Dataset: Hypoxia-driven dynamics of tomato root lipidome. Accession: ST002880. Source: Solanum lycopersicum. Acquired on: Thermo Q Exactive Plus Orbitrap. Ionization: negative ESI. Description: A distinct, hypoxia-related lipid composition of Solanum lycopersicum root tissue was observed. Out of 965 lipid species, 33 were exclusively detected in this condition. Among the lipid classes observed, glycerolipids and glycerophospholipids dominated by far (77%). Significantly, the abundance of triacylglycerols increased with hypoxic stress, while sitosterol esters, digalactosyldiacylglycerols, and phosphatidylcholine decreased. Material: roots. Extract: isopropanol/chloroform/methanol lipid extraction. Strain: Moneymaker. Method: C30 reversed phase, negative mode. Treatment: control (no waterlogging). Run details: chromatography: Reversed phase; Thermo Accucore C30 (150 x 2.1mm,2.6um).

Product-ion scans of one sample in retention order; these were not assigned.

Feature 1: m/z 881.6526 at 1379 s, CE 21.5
71.045:100 71.049:46 71.040:36 704.852:28

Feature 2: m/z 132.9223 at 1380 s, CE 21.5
115.919:100 132.922:19 100.932:8 116.920:4

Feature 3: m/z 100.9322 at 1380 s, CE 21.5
100.932:100 100.925:26 99.924:25 100.898:1

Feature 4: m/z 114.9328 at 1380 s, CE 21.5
114.933:100 99.924:71 68.994:17 97.930:11

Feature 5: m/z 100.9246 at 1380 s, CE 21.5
100.932:100 99.924:30 100.925:29 100.966:1 100.902:1

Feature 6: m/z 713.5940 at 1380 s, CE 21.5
667.640:100 602.674:51 281.781:48 471.983:48 379.815:46 59.955:45 202.235:43 495.116:43

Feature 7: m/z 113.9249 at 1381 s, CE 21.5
113.925:100 68.994:53 69.998:43 97.930:12 71.069:3 59.049:1 57.033:1

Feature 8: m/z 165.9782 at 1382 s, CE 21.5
165.978:100 134.006:1 116.899:1

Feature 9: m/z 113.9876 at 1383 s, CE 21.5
68.994:100 69.998:85 97.930:23 113.988:18 59.049:3

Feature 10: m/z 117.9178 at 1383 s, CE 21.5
99.924:100 117.918:36 100.924:16 101.923:4

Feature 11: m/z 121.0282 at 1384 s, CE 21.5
121.028:100 94.028:3 70.091:2

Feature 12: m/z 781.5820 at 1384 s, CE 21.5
112.984:100 68.994:14

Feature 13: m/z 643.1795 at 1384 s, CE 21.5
158.974:100 115.919:49 100.932:17 265.853:4 117.118:3 404.212:3 142.023:3 78.053:3 65.982:3 266.824:3

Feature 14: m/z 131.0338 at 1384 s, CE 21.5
113.925:100 99.924:33 87.044:22 85.064:12 131.034:11 71.042:11 71.047:8 113.023:7 98.938:7 71.050:5

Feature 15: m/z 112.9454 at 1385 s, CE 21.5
68.994:100

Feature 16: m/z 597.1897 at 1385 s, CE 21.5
158.975:100 115.919:38 70.023:22 100.932:16 112.984:13 364.179:3 513.595:3 335.693:3 201.202:3 68.020:2

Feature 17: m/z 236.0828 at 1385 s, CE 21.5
178.040:100 176.024:87 174.010:31 103.919:26 91.930:25 204.940:24 236.083:23 203.940:16 145.929:10 190.928:10

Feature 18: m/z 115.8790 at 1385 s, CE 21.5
99.924:100 115.876:5

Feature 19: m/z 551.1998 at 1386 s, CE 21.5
112.984:100 68.994:10 96.955:2 391.444:2 534.978:2 444.824:2 236.238:2 162.905:2 549.157:2

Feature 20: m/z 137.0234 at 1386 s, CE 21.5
93.033:100 137.024:84 108.020:17 112.905:8

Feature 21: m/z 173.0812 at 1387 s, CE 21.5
173.081:100 111.080:47 129.878:13 99.924:12 59.012:11 116.927:9 115.919:8 129.091:6 127.112:4 155.886:4

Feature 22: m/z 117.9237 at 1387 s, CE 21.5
117.927:100 99.924:66 100.925:10 101.923:2

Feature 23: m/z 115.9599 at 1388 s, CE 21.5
99.924:100 115.957:4

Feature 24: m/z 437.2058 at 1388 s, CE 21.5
112.984:100 68.994:11 70.989:7 70.993:6 125.983:3 188.893:2

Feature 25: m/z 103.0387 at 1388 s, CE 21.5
57.033:100 100.925:37 59.049:30 99.924:22 103.038:22

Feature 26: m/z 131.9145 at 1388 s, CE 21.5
115.919:100 99.924:8 100.932:6

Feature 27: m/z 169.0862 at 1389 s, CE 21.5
125.096:100 169.086:46 71.049:14 97.064:12 125.060:11

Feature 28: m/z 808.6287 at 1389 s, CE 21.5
112.984:100 68.994:12 71.046:6 71.049:4

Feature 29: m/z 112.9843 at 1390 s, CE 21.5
68.994:100 112.984:10

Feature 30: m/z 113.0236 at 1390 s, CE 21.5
68.994:100

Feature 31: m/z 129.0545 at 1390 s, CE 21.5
85.028:100 99.925:81 84.937:36 129.055:25 84.984:23 101.023:20 76.905:19

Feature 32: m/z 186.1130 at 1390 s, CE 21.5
186.113:100 125.096:49 142.897:19 158.892:18 141.904:5 139.888:4 127.888:3 51.894:2

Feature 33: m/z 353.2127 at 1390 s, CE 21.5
353.212:100 298.888:3 85.040:2 57.966:2

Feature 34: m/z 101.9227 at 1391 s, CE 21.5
99.924:100 101.923:94 57.033:8

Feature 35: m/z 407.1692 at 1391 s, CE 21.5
112.984:100 71.046:16 71.049:12 71.041:8 206.003:7

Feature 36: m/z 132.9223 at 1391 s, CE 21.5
115.919:100 132.922:19 100.932:8 116.920:5 71.039:2

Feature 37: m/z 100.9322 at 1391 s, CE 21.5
100.932:100 99.924:28 100.925:28 100.965:1 100.898:1

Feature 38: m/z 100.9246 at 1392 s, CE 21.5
100.925:100 83.929:2

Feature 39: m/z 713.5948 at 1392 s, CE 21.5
70.144:100 70.149:20 307.639:16 60.110:16 350.720:16 83.329:15 260.383:15 61.250:14 255.600:14

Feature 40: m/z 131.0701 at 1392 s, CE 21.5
113.925:100 87.044:30 99.924:26 131.070:22 98.938:7 72.975:4

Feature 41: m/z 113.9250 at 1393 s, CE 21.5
113.925:100 68.994:75 69.998:64 97.930:15 59.049:3 57.033:2

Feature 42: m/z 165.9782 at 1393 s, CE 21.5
165.978:100 70.054:8 134.006:1 122.024:1 87.050:1 98.009:1

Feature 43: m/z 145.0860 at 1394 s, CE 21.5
115.919:100 100.932:58 116.919:11 101.932:8 99.925:4 101.059:4 116.927:3 83.049:3 145.086:2 71.041:2

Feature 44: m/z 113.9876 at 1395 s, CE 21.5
68.994:100 69.998:86 97.930:17 113.988:17 59.049:3 57.033:3

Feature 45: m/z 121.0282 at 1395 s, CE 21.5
121.028:100 70.867:14 71.503:2 53.357:2

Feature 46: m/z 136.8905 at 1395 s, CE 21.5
136.891:100 93.033:25 103.935:3

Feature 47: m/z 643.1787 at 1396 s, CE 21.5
158.975:100 115.919:50 100.932:20 441.199:3 338.416:3 591.856:3 276.112:3 516.392:3

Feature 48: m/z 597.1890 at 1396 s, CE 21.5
158.974:100 115.919:50 70.021:31 100.932:14 112.984:10 68.994:4 136.129:3 356.778:3

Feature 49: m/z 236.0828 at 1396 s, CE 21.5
178.040:100 176.024:84 174.008:28 103.919:23 91.930:20 204.940:12 203.940:12 236.085:11 145.930:10 135.993:9

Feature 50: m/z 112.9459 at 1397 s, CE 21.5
68.994:100

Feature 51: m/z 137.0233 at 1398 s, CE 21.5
93.033:100 137.024:93 108.020:13 110.860:7

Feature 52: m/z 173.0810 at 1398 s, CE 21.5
173.081:100 111.080:49 129.878:23 59.012:12 115.919:12 99.924:10 116.927:9 127.111:6 141.906:5 125.928:4

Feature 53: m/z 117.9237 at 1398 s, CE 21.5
117.927:100 99.924:63 100.924:10 101.923:3

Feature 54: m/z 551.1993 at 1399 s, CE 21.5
112.984:100 68.994:11 71.042:10 71.047:8 71.050:7 461.157:4 260.782:4 52.994:4 456.815:4 301.963:3

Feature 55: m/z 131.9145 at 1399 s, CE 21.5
115.919:100 99.924:9 100.932:6

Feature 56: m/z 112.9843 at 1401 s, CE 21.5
68.994:100 112.984:9

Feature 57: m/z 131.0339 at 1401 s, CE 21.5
113.925:100 99.924:32 87.044:27 131.034:14 85.064:10 98.938:7 55.086:3

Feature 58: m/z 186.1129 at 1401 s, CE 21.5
186.113:100 125.096:48 158.892:36 142.897:21 139.889:6 112.985:4 127.889:4 140.886:3 79.083:3 67.084:3

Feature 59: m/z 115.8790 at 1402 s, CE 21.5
99.924:100 70.882:6 115.878:6

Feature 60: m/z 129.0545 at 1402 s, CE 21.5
99.924:100 85.028:63 101.023:17 84.937:13

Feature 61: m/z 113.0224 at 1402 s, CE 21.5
68.994:100

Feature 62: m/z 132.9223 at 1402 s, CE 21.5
115.919:100 132.922:19 100.932:9 116.920:4

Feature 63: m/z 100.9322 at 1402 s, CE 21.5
100.932:100 100.925:26 99.924:24 100.965:1

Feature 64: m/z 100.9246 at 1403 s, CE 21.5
100.932:100 99.924:32 100.925:30 100.899:1 100.962:1

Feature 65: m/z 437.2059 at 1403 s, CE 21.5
112.984:100 70.903:8 70.899:6 68.994:6 67.078:2

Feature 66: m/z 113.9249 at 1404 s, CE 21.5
113.925:100 68.994:51 69.998:49 97.930:14 71.066:3 59.049:2 71.070:1 57.033:1

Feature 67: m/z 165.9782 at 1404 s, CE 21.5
165.978:100 70.022:8 134.006:1 70.018:1

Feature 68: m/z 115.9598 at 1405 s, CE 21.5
99.924:100 70.335:13

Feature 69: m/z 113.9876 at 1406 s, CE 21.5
68.994:100 69.998:91 97.930:26 113.988:15 59.049:3 57.033:2

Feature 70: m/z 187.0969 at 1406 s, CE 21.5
187.097:100 125.096:51 159.893:31 158.892:31 143.898:23 142.897:19 126.099:4 59.012:3 116.927:3 99.924:3

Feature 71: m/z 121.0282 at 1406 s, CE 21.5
121.028:100 94.028:4 119.130:2

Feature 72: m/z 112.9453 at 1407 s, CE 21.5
68.994:100

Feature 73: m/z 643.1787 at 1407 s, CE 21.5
158.974:100 115.919:52 100.932:21 607.310:3 348.063:3 220.034:3 354.761:3 127.158:2

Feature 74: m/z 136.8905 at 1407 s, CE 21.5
136.891:100 93.033:18 70.021:15 108.899:2 127.833:2

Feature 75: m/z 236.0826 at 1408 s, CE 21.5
176.024:100 178.040:94 103.919:30 91.930:26 174.008:26 236.083:19 203.941:18 204.940:16 107.925:12 135.993:12

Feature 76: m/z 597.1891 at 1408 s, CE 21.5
158.974:100 115.919:42 112.984:15 100.932:15 68.994:3 262.137:3 293.941:3 88.877:3 80.075:3 54.997:2

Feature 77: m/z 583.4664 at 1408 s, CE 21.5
583.465:100 163.033:17 144.922:10 555.473:8 115.919:6 147.055:3 100.932:3 558.510:1 98.948:1 392.916:1

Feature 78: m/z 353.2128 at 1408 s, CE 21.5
353.212:100 52.029:2 226.993:2 322.217:2

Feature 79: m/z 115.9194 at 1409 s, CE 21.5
115.919:100 99.924:13 70.095:2 70.091:1

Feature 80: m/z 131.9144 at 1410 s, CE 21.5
115.919:100 99.924:7 100.932:6

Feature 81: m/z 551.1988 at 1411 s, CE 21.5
112.984:100 68.994:13 252.818:3 408.453:3 521.403:3 296.684:2 186.982:2

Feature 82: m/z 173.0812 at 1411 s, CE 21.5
173.081:100 111.080:53 70.920:17 99.924:11 129.878:10 116.927:9 59.012:7 115.920:7 125.928:5 145.035:3

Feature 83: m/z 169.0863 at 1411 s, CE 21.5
125.096:100 169.086:36 125.059:10 97.064:10 71.049:8 103.113:4

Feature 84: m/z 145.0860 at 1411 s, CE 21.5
115.919:100 100.932:72 116.919:9 101.932:7 99.924:5 116.927:4 83.049:3 101.059:3

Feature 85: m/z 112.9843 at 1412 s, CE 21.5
68.994:100 112.984:10

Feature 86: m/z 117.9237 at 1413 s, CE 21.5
117.927:100 99.924:64 100.925:10 101.923:3

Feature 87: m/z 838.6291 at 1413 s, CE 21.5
158.975:100 277.217:59 115.919:44 838.634:35 381.375:17 100.932:16 578.415:4 306.821:3 721.089:3 753.145:2

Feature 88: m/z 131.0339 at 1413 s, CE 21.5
113.925:100 87.044:34 99.924:31 131.034:21 85.064:13 98.938:7 90.904:5

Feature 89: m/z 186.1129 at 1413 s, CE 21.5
186.113:100 125.096:49 158.892:12 142.897:7 127.887:5 141.904:5 142.122:4

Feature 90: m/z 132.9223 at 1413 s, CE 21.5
115.919:100 132.922:19 100.932:7 116.919:5 71.037:2

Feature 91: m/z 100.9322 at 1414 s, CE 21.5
100.932:100 100.925:34 99.924:31 100.966:2 100.902:1 100.895:1

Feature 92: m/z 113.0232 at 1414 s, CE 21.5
68.994:100

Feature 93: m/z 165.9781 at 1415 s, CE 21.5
165.978:100 134.005:1 54.015:1

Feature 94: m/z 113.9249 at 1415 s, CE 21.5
68.994:100 69.998:92 113.925:80 97.930:9 59.049:3

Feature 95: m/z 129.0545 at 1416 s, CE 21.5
70.050:100 85.028:68 99.924:38 70.054:37 101.023:28 129.055:19 104.917:16

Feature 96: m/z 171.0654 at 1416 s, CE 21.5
127.075:100 171.065:48 109.065:23 127.112:18 127.038:14 62.025:10

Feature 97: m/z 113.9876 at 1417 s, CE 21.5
68.994:100 69.998:85 113.988:20 97.930:9 59.049:6 111.934:2 100.083:2

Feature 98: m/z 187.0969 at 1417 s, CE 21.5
187.097:100 125.096:52 158.892:7 159.893:6 143.898:5 115.920:3 169.086:3 59.012:3 141.117:2 142.897:2

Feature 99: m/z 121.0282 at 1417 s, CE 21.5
121.028:100 70.026:18 70.030:14 53.958:3 85.935:3

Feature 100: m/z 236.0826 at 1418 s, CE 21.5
178.040:100 176.024:66 236.083:29 174.009:23 91.930:21 103.919:14 190.928:12 219.175:11 109.941:7 116.896:6
